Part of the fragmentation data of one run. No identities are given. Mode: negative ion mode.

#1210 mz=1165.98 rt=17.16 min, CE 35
strong (>30%): 956.37 1006.06
medium (5-30%): 992.98 1103.21 1146.14

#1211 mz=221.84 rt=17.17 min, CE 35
strong (>30%): 177.92 203.89
medium (5-30%): 99.73 120.17 174.76 175.73 177.07 183.85 185.90 192.13 206.80 221.75

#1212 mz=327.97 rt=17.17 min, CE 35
strong (>30%): 282.03
medium (5-30%): 151.02 235.89 283.82 285.11 309.72 311.25
weak (<5%): 182.84 185.31 237.95 241.77 253.87

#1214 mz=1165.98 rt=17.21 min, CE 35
strong (>30%): 1006.21

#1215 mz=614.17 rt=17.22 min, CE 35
strong (>30%): 571.04 571.91 590.73 591.56 595.76
medium (5-30%): 468.75 555.07 597.06 613.86

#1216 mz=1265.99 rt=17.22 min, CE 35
strong (>30%): 1006.05 1106.13

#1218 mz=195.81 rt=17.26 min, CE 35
strong (>30%): 131.08 132.03 151.37 152.01 167.92 180.04
medium (5-30%): 122.91 148.69 150.02 163.13 165.04

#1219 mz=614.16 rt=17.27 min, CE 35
strong (>30%): 541.99 560.28 567.27 568.16 569.21 574.06 595.78 605.42
medium (5-30%): 402.93 492.47

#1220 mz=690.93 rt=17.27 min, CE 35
strong (>30%): 600.90 621.89 632.69 644.91 654.49 668.50 672.04 672.68 681.20
medium (5-30%): 610.87 690.72

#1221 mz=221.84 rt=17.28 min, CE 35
strong (>30%): 177.94 203.83
medium (5-30%): 177.19 183.70 188.22 207.07
weak (<5%): 204.72 221.81

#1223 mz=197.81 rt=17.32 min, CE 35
strong (>30%): 152.98 154.02 169.89 180.07
medium (5-30%): 127.22 135.92 171.00 178.90

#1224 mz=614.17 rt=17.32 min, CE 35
strong (>30%): 567.78 569.74 596.81
medium (5-30%): 516.25 552.02 552.91 568.68 599.74

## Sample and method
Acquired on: LTQ-FT (Thermo Fisher Scientific)
This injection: a blank or control run
Title: LC-MS analysis of parsley
